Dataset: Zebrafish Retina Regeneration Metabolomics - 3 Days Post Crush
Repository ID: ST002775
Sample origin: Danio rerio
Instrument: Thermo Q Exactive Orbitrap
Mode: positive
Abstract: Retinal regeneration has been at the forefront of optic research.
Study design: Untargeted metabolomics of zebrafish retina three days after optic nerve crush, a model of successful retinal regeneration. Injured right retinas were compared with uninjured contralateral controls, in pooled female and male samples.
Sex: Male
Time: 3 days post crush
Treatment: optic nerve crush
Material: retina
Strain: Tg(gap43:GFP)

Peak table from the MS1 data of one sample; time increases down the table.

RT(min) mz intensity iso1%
3.83 285.083 1.4e5 -
3.83 152.071 1.2e5 -
3.85 115.087 3.2e5 -
3.85 195.124 2.4e5 -
3.85 196.083 1.6e5 -
3.87 263.096 9.9e5 14
3.88 178.119 6.8e5 -
3.88 606.295 2.6e5 -
3.88 176.128 2.5e5 -
3.88 74.072 2.1e5 -
3.88 708.291 1.6e5 -
3.88 185.082 1.4e5 -
3.88 234.170 1.4e5 -
3.88 344.254 1.3e5 -
3.88 237.160 1.3e5 -
3.90 130.098 2.2e6 5
3.90 219.134 5.6e5 -
3.90 703.574 5.6e5 41
3.90 70.066 2.5e5 -
3.90 250.080 2.1e5 -
3.90 237.073 2.0e5 -
3.90 133.068 1.9e5 -
3.90 171.113 1.9e5 -
3.90 78.038 1.9e5 -
3.90 251.150 1.9e5 -
3.90 117.104 1.7e5 -
3.92 228.098 1.6e6 10
3.92 135.114 7.0e5 -
3.92 205.118 5.3e5 -
3.92 564.306 2.9e5 -
3.92 142.086 2.7e5 -
3.92 100.051 1.9e5 -
3.94 246.206 2.9e6 13
3.94 134.071 1.8e6 -
3.94 184.073 7.9e5 -
3.94 134.118 6.3e5 -
3.94 520.339 5.9e5 -
3.94 102.092 5.7e5 -
3.94 544.339 5.5e5 34
3.94 455.188 3.3e5 -
3.94 314.091 2.5e5 -
3.94 203.177 2.5e5 -
3.94 223.094 2.3e5 -
3.94 154.109 2.0e5 -
3.94 513.809 1.9e5 -
3.94 113.048 1.7e5 -
3.94 540.330 1.3e5 -
3.95 313.125 3.0e6 -
3.95 165.090 1.9e6 7
3.95 221.140 1.1e6 12
3.95 496.178 1.1e6 25
3.95 198.098 9.5e5 -
3.95 599.390 7.2e5 33
3.95 339.141 6.5e5 18
3.95 209.128 6.2e5 -
3.95 137.043 5.3e5 -
3.95 164.098 2.7e5 -
3.95 295.165 2.5e5 -
3.95 286.151 2.5e5 -
3.95 231.134 2.2e5 -
3.95 274.176 2.1e5 -
3.95 292.067 2.0e5 -
3.95 85.065 1.9e5 -
3.95 126.078 1.8e5 -
3.95 164.087 1.5e5 -
3.95 562.343 1.4e5 49
3.95 464.299 1.3e5 -
3.95 164.099 1.3e5 -
3.97 174.149 2.9e6 9
3.97 141.102 2.0e6 7
3.97 380.131 1.9e6 14
3.97 164.096 7.1e5 20
3.97 132.102 6.2e5 -
3.97 546.354 3.0e5 -
3.97 164.089 2.8e5 -
3.97 134.081 2.6e5 -
3.97 407.192 2.4e5 -
3.97 581.132 1.8e5 -
3.97 201.037 1.3e5 -
3.99 518.323 7.0e5 28
3.99 88.076 6.7e5 -
3.99 269.079 2.3e5 -
3.99 285.134 1.9e5 -
3.99 121.086 1.6e5 -
3.99 182.129 1.3e5 -
4.01 215.137 9.8e5 -
4.01 494.324 7.4e5 -
4.01 516.308 3.1e5 -
4.01 263.100 2.7e5 -
4.01 379.147 2.2e5 -
4.01 606.369 1.8e5 -
4.01 132.077 1.7e5 -
4.01 281.159 1.6e5 -
4.02 137.049 4.5e5 -
4.02 567.136 4.3e5 -
4.02 187.108 2.1e5 -
4.02 202.144 2.1e5 -
4.02 103.062 2.0e5 -
4.02 371.142 1.7e5 -
4.02 195.113 1.6e5 -
4.02 210.160 1.5e5 -
4.02 482.324 1.4e5 -
4.02 157.097 1.4e5 -
4.02 429.173 1.3e5 -
4.02 278.269 1.3e5 -
4.04 153.054 2.2e6 -
4.04 161.092 1.4e6 -
4.04 468.308 1.3e6 24
4.04 318.181 1.1e6 25
4.04 185.128 3.3e5 -
4.04 334.156 3.3e5 -
4.04 269.080 3.2e5 -
4.04 586.261 2.9e5 -
4.04 330.227 2.3e5 -
4.04 510.355 1.9e5 -
4.04 85.077 1.3e5 -
4.04 264.188 1.3e5 -
4.04 193.108 1.3e5 -
4.06 143.118 1.1e6 -
4.06 280.154 7.4e5 -
4.06 127.087 7.1e5 -
4.06 270.085 7.0e5 -
4.06 272.124 5.2e5 -
4.06 547.251 5.1e5 29
4.06 382.147 4.6e5 20
4.06 129.066 4.3e5 -
4.06 584.334 4.2e5 52
4.06 281.161 3.9e5 -
4.06 146.067 2.0e5 -
4.06 222.149 1.9e5 -
4.06 566.140 1.7e5 -
4.06 628.382 1.3e5 -
4.06 133.049 1.2e5 -
4.08 138.043 2.3e6 8
4.08 279.170 2.0e6 17
4.08 452.177 1.9e6 20
4.08 176.096 1.5e6 17
4.08 513.266 9.6e5 28
4.08 575.124 9.2e5 19
4.08 430.219 5.5e5 22
4.08 212.110 3.1e5 -
4.08 119.035 2.5e5 -
4.08 151.112 1.5e5 -
4.08 401.130 1.4e5 -
4.08 184.097 1.3e5 -
4.09 335.146 1.8e6 14
4.09 137.044 7.7e5 -
4.09 421.134 5.9e5 -
4.09 137.041 3.1e5 -
4.09 443.116 2.6e5 -
4.09 102.055 1.9e5 -
4.09 172.119 1.8e5 -
4.09 508.325 1.8e5 -
4.09 233.140 1.7e5 -
4.09 142.097 1.6e5 -
4.09 352.182 1.2e5 -
4.11 154.097 7.3e5 -
4.11 110.035 5.8e5 -
4.11 311.117 4.3e5 -
4.11 284.099 2.4e5 -
4.11 224.078 2.2e5 -
4.11 320.700 1.8e5 -
4.11 650.395 1.5e5 -
4.11 155.107 1.3e5 -
4.11 342.239 1.3e5 -
4.13 396.235 1.8e6 18
4.13 744.218 1.2e6 29
4.13 458.093 1.1e6 16
4.13 173.140 5.9e5 -
4.13 427.599 3.8e5 -
4.13 320.951 2.5e5 -
4.13 409.116 1.8e5 -
4.13 174.034 1.5e5 -
4.13 288.095 1.4e5 -
4.15 241.203 1.9e6 -
4.15 191.103 8.7e5 -
4.15 163.123 5.6e5 -
4.15 427.264 2.9e5 -
4.15 148.097 2.6e5 -
4.15 640.894 2.4e5 -
4.15 246.145 2.0e5 -
4.15 397.262 2.0e5 -
4.15 246.133 1.7e5 -
4.15 185.154 1.6e5 -
4.15 304.248 1.5e5 -
4.15 87.720 1.3e5 -
4.15 672.408 1.3e5 -
4.16 210.110 2.1e6 -
4.16 135.030 1.6e6 -
4.16 326.085 7.0e5 -
4.16 256.209 4.6e5 -
4.16 331.199 3.4e5 -
4.16 265.154 2.7e5 -
4.16 491.795 2.5e5 -
4.16 182.104 2.3e5 -
4.16 343.198 2.2e5 -
4.16 150.066 1.6e5 -
4.16 105.034 1.4e5 -
4.16 87.722 1.3e5 -
4.18 196.094 1.9e6 9
